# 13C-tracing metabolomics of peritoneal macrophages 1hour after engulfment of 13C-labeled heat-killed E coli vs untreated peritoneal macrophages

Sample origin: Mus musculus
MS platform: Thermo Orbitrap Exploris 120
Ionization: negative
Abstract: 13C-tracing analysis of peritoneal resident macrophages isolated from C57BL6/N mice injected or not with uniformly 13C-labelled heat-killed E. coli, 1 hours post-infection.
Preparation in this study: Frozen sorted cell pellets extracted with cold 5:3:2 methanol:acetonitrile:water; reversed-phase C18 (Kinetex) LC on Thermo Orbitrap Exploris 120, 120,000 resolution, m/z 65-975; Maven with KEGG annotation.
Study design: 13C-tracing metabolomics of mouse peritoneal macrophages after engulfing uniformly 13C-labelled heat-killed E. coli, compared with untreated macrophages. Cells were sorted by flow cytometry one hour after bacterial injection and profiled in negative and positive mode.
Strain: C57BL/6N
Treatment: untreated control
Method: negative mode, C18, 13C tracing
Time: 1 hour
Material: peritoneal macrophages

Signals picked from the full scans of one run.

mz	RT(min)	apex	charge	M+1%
242.176	3.76	2.2e5	-	-
257.176	3.76	1.7e5	-	-
343.213	3.76	1.4e5	-	-
201.893	3.76	1.1e5	-	-
174.954	3.76	1.1e5	-	-
103.004	3.76	3.3e5	-	-
277.874	3.76	3.3e5	-	-
176.949	3.76	2.7e5	-	-
122.970	3.76	2.0e5	-	-
118.924	3.76	1.6e5	-	-
290.903	3.76	1.6e5	-	-
265.148	3.76	1.4e5	-	-
271.192	3.76	1.2e5	-	-
200.945	3.76	9.2e4	-	-
135.895	3.77	4.1e5	-	-
238.912	3.77	3.0e5	-	-
311.169	3.77	2.8e5	-	-
236.916	3.77	2.4e5	-	-
165.019	3.77	2.3e5	-	-
278.870	3.77	2.0e5	-	-
180.941	3.77	1.5e5	-	-
356.848	3.77	1.5e5	1	26
199.134	3.77	1.5e5	-	-
161.914	3.77	1.3e5	-	-
317.922	3.77	1.0e5	-	-
240.908	3.77	9.9e4	-	-
292.900	3.77	9.7e4	-	-
301.907	3.77	9.3e4	-	-
215.165	3.77	9.1e4	-	-
256.922	3.77	8.9e4	-	-
98.972	3.77	6.7e5	-	-
213.150	3.77	5.0e5	1	14
285.207	3.77	2.3e5	-	-
178.945	3.77	1.7e5	-	-
156.997	3.77	1.3e5	-	-
299.223	3.77	1.1e5	-	-
352.856	3.77	1.5e5	1	29
227.165	3.77	1.4e5	-	-
313.239	3.77	1.0e5	-	-
143.108	3.78	1.4e5	-	-
157.123	3.79	7.8e5	1	11
132.900	3.79	1.9e5	-	-
325.184	3.79	1.5e5	-	-
327.254	3.79	1.1e5	-	-
234.872	3.79	8.9e4	-	-
341.270	3.79	8.3e4	-	-
315.254	3.80	1.6e5	-	-
257.176	3.80	1.4e5	-	-
195.906	3.81	7.3e5	-	-
171.139	3.81	5.0e5	1	12
137.892	3.81	1.8e5	-	-
255.197	3.81	1.7e5	-	-
271.228	3.82	1.1e5	-	-
114.934	3.82	3.4e5	-	-
369.301	3.82	9.4e4	-	-
339.003	3.82	8.6e4	-	-
185.155	3.83	1.7e5	-	-
582.378	3.84	8.8e4	1	37
196.905	3.84	9.3e4	-	-
272.883	3.85	7.4e5	-	-
94.981	3.85	4.4e5	-	-
192.911	3.85	3.3e5	-	-
176.895	3.85	9.1e4	-	-
126.965	3.86	8.6e5	-	-
96.970	3.86	6.9e5	-	-
273.883	3.86	1.6e5	-	-
117.929	3.87	7.5e5	-	-
199.170	3.87	2.0e5	-	-
103.040	3.88	4.1e5	-	-
126.965	3.90	8.8e5	-	-
80.917	3.90	6.5e5	-	-
78.919	3.90	6.0e5	-	-
219.851	3.91	8.7e4	-	-
218.843	3.91	1.0e5	-	-
78.959	3.91	1.6e5	-	-
96.970	3.92	8.5e5	-	-
78.919	3.92	5.9e5	-	-
106.041	3.92	1.0e5	-	-
96.970	3.93	8.6e5	-	-
216.854	3.93	5.9e5	-	-
88.988	3.93	3.0e5	-	-
117.929	3.94	6.6e5	-	-
196.895	3.94	2.8e5	-	-
178.973	3.94	1.1e5	-	-
294.831	3.94	2.9e5	1	27
217.854	3.94	1.3e5	-	-
78.919	3.95	6.0e5	-	-
174.947	3.95	9.9e4	-	-
236.887	3.95	9.3e4	-	-
94.981	3.95	4.0e5	-	-
117.929	3.97	6.2e5	-	-
256.846	3.97	1.3e5	-	-
340.796	3.99	8.4e4	-	-
80.917	3.99	6.3e5	-	-
237.871	3.99	8.8e4	-	-
96.970	4.00	7.5e5	-	-
117.929	4.01	5.9e5	-	-
240.871	4.02	1.4e5	-	-
238.870	4.02	9.1e4	-	-
201.906	4.03	8.2e4	-	-
78.919	4.03	6.0e5	-	-
103.040	4.04	3.6e5	-	-
89.024	4.05	2.3e5	-	-
126.965	4.06	8.2e5	-	-
282.958	4.06	9.6e4	-	-
117.929	4.07	5.5e5	-	-
78.919	4.07	6.1e5	-	-
145.051	4.07	1.5e5	-	-
94.981	4.08	3.4e5	-	-
195.906	4.08	6.3e5	-	-
204.971	4.09	2.9e5	-	-
181.009	4.09	1.9e5	-	-
270.942	4.09	1.2e5	-	-
310.935	4.09	8.5e4	-	-
162.960	4.09	8.4e4	-	-
101.024	4.09	1.9e5	-	-
286.974	4.09	1.6e5	-	-
328.984	4.09	9.6e4	-	-
368.977	4.09	8.3e4	-	-
99.006	4.09	4.3e5	-	-
246.981	4.09	2.4e5	-	-
352.946	4.09	1.2e5	-	-
103.040	4.10	3.7e5	-	-
127.001	4.10	3.7e5	1	4
78.919	4.10	6.0e5	-	-
89.024	4.11	2.4e5	-	-
195.906	4.12	6.4e5	-	-
80.917	4.12	6.1e5	-	-
106.041	4.13	2.4e5	-	-
129.056	4.13	1.8e5	-	-
109.041	4.13	1.2e5	-	-
89.024	4.14	2.3e5	-	-
96.970	4.17	4.1e5	-	-
94.981	4.17	3.3e5	-	-
103.040	4.18	3.5e5	-	-
117.929	4.18	5.3e5	-	-
118.918	4.18	9.5e5	-	-
126.965	4.18	8.3e5	-	-
94.981	4.20	3.0e5	-	-
109.041	4.20	1.2e5	-	-
96.970	4.21	3.9e5	-	-
94.981	4.22	3.2e5	-	-
145.051	4.22	1.4e5	-	-
195.906	4.22	5.3e5	-	-
109.041	4.23	1.3e5	-	-
78.919	4.23	6.0e5	-	-
117.929	4.25	4.6e5	-	-
83.025	4.25	6.7e5	-	-
78.919	4.25	6.1e5	-	-
103.040	4.26	3.3e5	-	-
195.906	4.27	5.1e5	-	-
103.040	4.28	3.4e5	-	-
80.917	4.28	6.2e5	-	-
96.970	4.28	3.8e5	-	-
83.025	4.29	6.4e5	-	-
78.919	4.29	5.9e5	-	-
126.965	4.31	8.6e5	-	-
78.919	4.31	6.4e5	-	-
134.895	4.32	4.6e5	-	-
117.929	4.32	4.5e5	-	-
89.024	4.32	2.1e5	-	-
195.906	4.32	4.9e5	-	-
96.970	4.32	3.6e5	-	-
155.002	4.32	3.1e5	-	-
98.025	4.34	1.4e5	-	-
103.040	4.35	3.3e5	-	-
109.041	4.35	1.2e5	-	-
96.970	4.37	3.6e5	-	-
101.024	4.37	1.9e5	-	-
134.895	4.38	5.7e5	-	-
78.919	4.40	5.8e5	-	-
117.929	4.40	4.4e5	-	-
103.040	4.40	3.3e5	-	-
80.917	4.40	5.9e5	-	-
78.919	4.41	5.8e5	-	-
117.929	4.42	4.2e5	-	-
157.123	4.42	1.8e5	-	-
103.040	4.43	3.2e5	-	-
115.040	4.43	1.4e5	-	-
134.895	4.43	3.3e5	-	-
97.041	4.43	1.2e5	-	-
109.041	4.43	1.1e5	-	-
126.965	4.44	8.2e5	-	-
78.919	4.45	6.0e5	-	-
94.981	4.45	2.9e5	-	-
103.040	4.46	3.2e5	-	-
83.025	4.47	7.8e5	-	-
103.040	4.49	3.2e5	-	-
89.024	4.49	2.2e5	-	-
126.965	4.49	8.5e5	-	-
117.929	4.49	4.4e5	-	-
134.895	4.49	3.6e5	-	-
155.002	4.52	2.6e5	-	-
96.970	4.53	3.1e5	-	-
94.981	4.53	2.7e5	-	-
126.905	4.53	1.3e5	-	-
78.919	4.54	6.0e5	-	-
117.929	4.54	4.2e5	-	-
155.002	4.54	2.7e5	-	-
98.025	4.54	1.7e5	-	-
121.030	4.54	8.8e4	-	-
109.041	4.55	1.2e5	-	-
78.919	4.56	6.1e5	-	-
117.929	4.56	4.1e5	-	-
89.024	4.56	2.3e5	-	-
68.014	4.56	2.3e5	-	-
75.009	4.56	1.6e5	-	-
134.895	4.57	3.9e5	-	-
103.040	4.59	3.3e5	-	-
109.041	4.59	1.1e5	-	-
96.970	4.60	3.1e5	-	-
155.002	4.61	2.6e5	-	-
117.929	4.63	4.1e5	-	-
94.981	4.63	2.4e5	-	-
103.040	4.64	3.2e5	-	-
101.024	4.65	1.8e5	1	7
155.002	4.67	2.4e5	-	-
145.051	4.67	1.2e5	-	-
136.892	4.68	1.4e5	-	-
103.040	4.68	3.2e5	-	-
173.046	4.69	1.8e5	-	-
96.970	4.70	2.9e5	-	-
83.025	4.70	5.9e5	-	-
134.895	4.70	3.4e5	-	-
117.929	4.71	3.9e5	-	-
68.014	4.72	1.8e5	-	-
94.981	4.72	2.3e5	-	-
89.024	4.73	2.4e5	1	5
117.929	4.73	3.8e5	-	-
121.030	4.73	8.9e4	-	-
74.025	4.74	1.3e5	-	-
155.002	4.75	2.3e5	-	-
96.970	4.77	2.9e5	-	-
157.123	4.77	1.7e5	-	-
121.030	4.78	8.4e4	-	-
94.981	4.78	2.2e5	-	-
103.040	4.79	3.4e5	-	-
117.929	4.80	3.8e5	-	-
89.024	4.81	2.1e5	-	-
68.014	4.81	1.8e5	-	-
83.025	4.83	5.9e5	-	-
96.970	4.84	2.6e5	-	-
117.929	4.84	3.7e5	-	-
103.040	4.85	3.3e5	-	-
94.981	4.86	2.1e5	-	-
155.002	4.86	2.2e5	-	-
89.024	4.86	2.1e5	-	-
117.929	4.89	3.6e5	-	-
155.002	4.89	2.0e5	-	-
103.040	4.90	3.3e5	-	-
126.965	4.93	8.4e5	-	-
117.929	4.94	3.4e5	-	-
89.024	4.95	2.2e5	-	-
155.002	4.95	2.0e5	-	-
75.009	4.95	1.7e5	-	-
74.025	4.95	1.2e5	-	-
97.041	4.95	1.1e5	-	-
96.970	4.96	2.4e5	-	-
234.976	4.97	3.7e5	-	-
